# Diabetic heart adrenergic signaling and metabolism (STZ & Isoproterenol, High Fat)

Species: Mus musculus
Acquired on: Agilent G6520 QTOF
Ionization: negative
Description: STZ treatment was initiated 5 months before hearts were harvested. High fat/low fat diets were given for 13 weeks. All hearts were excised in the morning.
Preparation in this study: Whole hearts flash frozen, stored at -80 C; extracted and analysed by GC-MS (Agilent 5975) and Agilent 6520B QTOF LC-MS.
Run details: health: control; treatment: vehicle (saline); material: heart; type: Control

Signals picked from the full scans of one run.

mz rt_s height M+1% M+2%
809.485 1666 8.3e2 - -
272.871 1667 1.5e3 - -
369.218 1667 1.0e3 - -
479.157 1668 3.9e3 39 23
257.913 1668 1.4e3 - -
681.135 1668 1.0e3 - -
174.050 1668 8.7e2 - -
907.502 1669 1.3e3 - -
887.786 1669 8.8e2 - -
325.015 1670 1.1e3 - -
913.542 1671 1.3e3 - -
332.256 1671 1.0e3 - -
661.174 1671 9.2e2 - -
437.256 1672 9.9e2 - -
584.336 1672 8.7e2 - -
419.241 1673 1.1e3 - -
134.887 1673 1.1e3 - -
329.274 1673 8.5e2 - -
247.037 1673 8.0e2 - -
912.538 1674 2.7e3 - -
437.249 1674 9.4e2 - -
461.256 1674 9.1e2 - -
967.510 1675 9.3e2 59 -
945.474 1675 8.1e2 - -
325.171 1676 1.1e3 - -
325.019 1676 1.0e3 - -
818.544 1677 1.3e3 - -
174.948 1677 9.4e2 - -
422.217 1677 8.9e2 43 -
858.489 1677 8.3e2 - -
973.486 1678 9.1e2 - -
312.898 1678 8.4e2 - -
480.291 1679 1.2e3 - -
866.551 1680 9.0e2 - -
773.128 1681 3.0e3 58 64
197.798 1681 8.2e2 - -
577.117 1682 1.4e3 48 72
575.100 1682 1.0e3 - -
592.845 1682 9.9e2 45 -
624.332 1682 9.6e2 - -
289.043 1682 8.9e2 - -
693.949 1683 1.0e3 - -
285.086 1683 9.3e2 - -
369.223 1684 1.2e3 - -
807.964 1685 2.4e3 - -
623.329 1685 2.1e3 - -
972.473 1685 1.2e3 - -
553.179 1685 8.1e2 - -
369.226 1686 1.1e3 - -
433.274 1686 1.0e3 - -
699.446 1686 8.6e2 - -
776.128 1687 1.0e3 - -
828.963 1688 1.7e3 - -
971.474 1688 1.5e3 - -
198.945 1688 1.5e3 - -
539.124 1688 9.4e2 - -
593.348 1688 8.8e2 - -
289.046 1689 1.0e3 - -
860.513 1689 8.5e2 - -
802.520 1690 8.4e2 - -
589.149 1691 2.0e3 43 -
926.494 1692 1.3e3 - -
972.481 1692 9.9e2 - -
406.144 1692 7.9e2 - -
837.509 1693 4.4e3 21 -
332.255 1693 9.9e2 - -
553.174 1694 1.1e3 - -
282.238 1694 9.7e2 - -
591.148 1694 9.7e2 53 -
197.799 1694 7.9e2 - -
256.225 1695 1.3e3 - -
838.508 1695 9.7e2 - -
925.489 1696 2.3e3 - -
818.537 1696 1.3e3 - -
943.480 1697 9.6e2 - -
289.049 1698 9.7e2 - -
856.482 1700 3.7e3 - -
227.189 1700 8.3e2 - -
433.279 1700 8.1e2 - -
391.273 1702 2.2e3 - -
462.243 1702 1.0e3 - -
463.129 1702 9.2e2 - -
146.020 1703 8.0e2 - -
857.485 1704 2.1e3 - -
897.560 1705 1.1e3 - -
924.480 1706 2.1e3 - -
835.753 1706 1.3e3 - -
330.963 1706 8.3e2 - -
923.477 1710 4.1e3 - -
461.237 1711 2.1e3 - -
520.093 1711 1.0e3 - -
780.474 1711 9.3e2 - -
461.732 1712 1.0e3 40 -
802.520 1715 9.9e2 - -
838.499 1715 8.8e2 - -
367.229 1716 2.0e3 - -
777.520 1716 1.3e3 - -
325.019 1716 9.6e2 - -
389.294 1716 9.1e2 - -
284.254 1716 8.3e2 - -
